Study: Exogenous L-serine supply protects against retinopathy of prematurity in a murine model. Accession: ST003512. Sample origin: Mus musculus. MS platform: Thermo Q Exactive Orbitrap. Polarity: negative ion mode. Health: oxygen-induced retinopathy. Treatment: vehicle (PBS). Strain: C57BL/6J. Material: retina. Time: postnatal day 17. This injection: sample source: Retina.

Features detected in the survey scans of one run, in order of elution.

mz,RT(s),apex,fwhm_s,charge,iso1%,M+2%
172.0614,781,1.2e4,25,-,-,-
202.0720,781,1.1e4,24,-,-,-
140.0399,782,3.6e4,8,-,-,-
122.0345,782,2.8e4,21,-,-,-
78.9703,782,2.5e4,11,-,-,-
123.0549,782,1.7e4,28,-,-,-
349.0530,782,1.4e4,16,-,-,-
186.9635,782,1.2e4,11,-,-,-
246.0607,784,5.0e4,8,-,-,-
288.9486,784,3.3e4,8,-,-,-
228.9198,784,2.8e4,7,-,-,-
228.0500,784,2.6e4,8,-,-,-
356.0402,784,2.0e4,7,-,-,-
154.9736,785,6.2e4,10,-,-,-
209.0290,785,6.0e4,38,-,-,-
297.9543,785,4.3e4,22,-,-,-
303.0118,785,3.6e4,16,-,-,-
176.9345,785,3.3e4,18,-,-,-
219.9769,785,3.1e4,13,-,-,-
184.9842,785,2.6e4,32,-,-,-
118.9972,785,2.0e4,57,-,-,-
161.9923,785,1.7e4,19,-,-,-
178.8829,785,1.6e4,33,-,-,-
336.9987,785,1.6e4,8,-,-,-
141.0074,785,1.3e4,13,-,-,-
232.9512,785,1.1e4,10,-,-,-
217.9879,787,9.1e4,19,-,-,-
139.9798,787,4.4e4,11,-,-,-
340.9966,787,3.2e4,10,-,-,-
78.9448,787,3.0e4,11,-,-,-
171.9091,787,2.4e4,11,-,-,-
279.9438,787,1.5e4,19,-,-,-
118.9168,787,1.3e4,20,-,-,-
400.9887,787,1.3e4,18,-,-,-
175.9972,787,1.3e4,9,-,-,-
80.9620,787,1.2e4,14,-,-,-
402.0096,787,1.2e4,11,-,-,-
229.0453,788,6.2e4,9,1,11,-
315.1064,788,5.1e4,9,-,-,-
139.9807,788,4.1e4,9,-,-,-
742.0672,788,3.3e4,9,1,21,-
272.0643,788,2.8e4,10,-,-,-
78.9452,788,2.8e4,11,-,-,-
239.9359,788,1.4e4,14,-,-,-
192.5116,788,1.4e4,9,-,-,-
272.0548,788,1.3e4,10,-,-,-
113.0343,788,1.3e4,11,-,-,-
309.5054,788,1.3e4,10,-,-,-
111.0074,789,8.2e4,9,-,-,-
387.1166,789,4.9e4,11,-,-,-
140.0408,789,3.0e4,11,-,-,-
78.9707,789,2.1e4,12,-,-,-
133.9903,791,2.3e4,38,-,-,-
167.5029,792,1.5e4,8,-,-,-
232.4042,794,2.6e4,9,-,-,-
300.9981,794,1.2e4,8,-,-,-
231.4060,795,1.0e5,8,-,-,-
294.8520,795,7.1e4,8,-,-,-
79.9561,795,4.7e4,8,-,-,-
296.8505,795,3.0e4,8,-,-,-
260.8644,795,2.9e4,9,-,-,-
259.9696,795,2.9e4,28,-,-,-
134.0161,795,2.6e4,43,-,-,-
262.8626,795,1.3e4,9,-,-,-
357.9972,795,1.2e4,12,-,-,-
280.1028,796,5.1e4,9,-,-,-
179.0546,796,1.6e4,8,-,-,-
244.0451,798,5.0e4,9,1,13,-
293.0439,799,7.5e4,10,1,12,4
174.0394,799,1.8e4,39,-,-,-
195.0496,800,5.4e4,32,-,-,-
135.0284,800,2.9e4,37,-,-,-
523.0457,800,1.8e4,10,-,-,-
140.9815,800,1.2e4,16,-,-,-
94.9960,801,1.8e4,46,-,-,-
304.0599,801,1.5e4,10,-,-,-
272.8822,801,1.5e4,24,-,-,-
429.0865,803,7.4e4,10,1,9,12
196.8935,803,4.9e4,33,-,-,-
189.0391,803,3.0e4,9,-,-,-
131.0349,803,2.2e4,13,-,-,-
235.0447,803,1.3e4,10,-,-,-
447.0615,803,1.3e4,9,-,-,-
187.0234,803,1.3e4,19,-,-,-
275.0165,804,2.4e4,10,-,-,-
301.5303,804,1.8e4,9,-,-,-
82.9529,804,1.4e4,25,-,-,-
523.0575,804,1.3e4,9,-,-,-
305.0440,804,1.2e4,9,-,-,-
215.9452,805,6.9e4,20,-,-,-
261.8722,805,5.8e4,18,-,-,-
79.9561,805,4.1e4,13,-,-,-
194.9451,805,3.5e4,35,-,-,-
176.9346,805,3.0e4,13,-,-,-
236.9015,805,2.7e4,21,-,-,-
199.9502,805,2.0e4,18,-,-,-
263.8706,805,1.9e4,18,-,-,-
94.9627,805,1.9e4,39,-,-,-
216.9271,805,1.6e4,19,-,-,-
442.0512,805,1.4e4,12,-,-,-
123.9814,805,1.2e4,21,-,-,-
254.9122,807,4.8e4,19,-,-,-
195.9045,807,3.6e4,25,-,-,-
314.8790,807,1.9e4,18,-,-,-
330.9005,807,1.9e4,13,-,-,-
274.8713,807,1.4e4,16,-,-,-
273.0008,807,1.4e4,8,-,-,-
234.9125,808,1.1e5,16,-,-,-
252.9232,808,8.2e4,16,-,-,-
289.1143,808,7.5e4,8,1,10,-
312.8900,808,4.0e4,13,-,-,-
368.0217,808,3.7e4,14,-,-,-
265.1468,808,3.4e4,5,-,-,-
302.0506,808,2.5e4,8,-,-,-
350.1017,808,1.5e4,10,-,-,-
139.0057,808,1.4e4,25,-,-,-
485.1327,808,1.3e4,17,-,-,-
154.9459,809,7.5e4,22,-,-,-
183.9986,811,2.4e4,29,-,-,-
236.9867,811,1.8e4,25,-,-,-
146.0444,812,5.7e4,29,-,-,-
132.0288,812,4.7e4,15,-,-,-
116.9816,812,4.1e4,16,-,-,-
295.9653,812,3.4e4,11,-,-,-
323.0766,812,2.1e4,10,-,-,-
118.0496,812,1.7e4,12,-,-,-
313.0030,812,1.6e4,39,-,-,-
255.0740,812,1.5e4,11,-,-,-
203.8331,812,1.4e4,8,-,-,-
173.9561,812,1.2e4,24,-,-,-
112.0391,813,2.2e4,32,-,-,-
198.8637,813,1.9e4,20,-,-,-
363.0336,813,1.9e4,8,-,-,-
280.0345,815,6.9e4,30,-,-,-
183.0607,815,3.4e4,20,-,-,-
168.0417,815,2.3e4,23,-,-,-
311.0002,815,1.3e4,8,-,-,-
95.9605,816,8.1e4,20,-,-,-
152.0104,816,5.1e4,21,-,-,-
96.9857,817,1.3e4,18,-,-,-
202.0720,817,1.3e4,15,-,-,-
122.9839,819,7.7e4,21,-,-,-
794.2098,819,7.2e4,10,1,34,11
306.0654,819,7.1e4,8,-,-,-
190.9717,819,4.0e4,5,-,-,-
306.0752,819,3.1e4,13,-,-,-
96.9512,819,1.3e4,7,-,-,-
78.9453,819,1.2e4,12,-,-,-
204.0322,820,7.3e4,21,-,-,-
554.1222,820,4.2e4,10,1,22,-
272.0878,820,2.8e4,11,-,-,-
244.9511,820,1.5e4,11,-,-,-
306.5671,820,1.3e4,8,-,-,-
610.8667,820,1.2e4,8,-,-,-
248.0222,822,1.1e5,17,1,11,-
166.9737,822,4.6e4,9,-,-,-
633.1257,822,3.3e4,11,1,24,-
304.0775,822,1.5e4,9,-,-,-
252.0294,822,1.4e4,18,-,-,-
126.0546,822,1.3e4,17,-,-,-
816.1911,822,1.2e4,11,-,-,-
87.0075,823,1.0e5,7,-,-,-
294.9922,823,4.6e4,35,-,-,-
147.0284,824,7.8e4,82,-,-,-
396.6005,824,1.6e4,5,2,47,-
488.1334,824,1.5e4,6,-,-,-
141.0179,824,1.4e4,9,-,-,-
99.0075,824,1.3e4,20,-,-,-
154.9971,824,1.2e4,22,-,-,-
361.0060,825,7.3e4,9,1,13,8
283.0287,825,5.4e4,9,-,-,-
359.1184,825,5.2e4,8,1,11,-
366.1077,825,4.2e4,8,-,-,-
145.0604,825,3.2e4,19,-,-,-
217.9878,825,2.9e4,19,-,-,-
379.0680,825,2.3e4,8,-,-,-
320.0739,825,2.1e4,8,-,-,-
360.0097,825,1.7e4,10,-,-,-
235.0124,825,1.7e4,12,-,-,-
126.0018,825,1.6e4,29,-,-,-
362.1210,825,1.4e4,8,-,-,-
530.1709,825,1.2e4,6,-,-,-
278.9802,827,1.1e5,10,-,-,-
87.0075,827,1.0e5,8,-,-,-
145.0505,827,4.7e4,22,-,-,-
146.0444,827,4.6e4,30,-,-,-
132.0288,827,4.4e4,18,-,-,-
201.0367,827,4.2e4,10,-,-,-
125.0230,827,2.7e4,10,-,-,-
81.0446,827,2.3e4,84,-,-,-
299.0137,827,1.9e4,14,-,-,-
90.0085,827,1.9e4,22,-,-,-
226.0952,827,1.7e4,8,-,-,-
261.9774,827,1.7e4,9,-,-,-
282.0324,827,1.3e4,9,-,-,-
195.9043,828,5.3e4,8,-,-,-
221.0110,828,3.6e4,12,-,-,-
181.1081,828,1.9e4,8,-,-,-
149.0454,828,1.6e4,6,-,-,-
110.0710,828,1.4e4,10,-,-,-
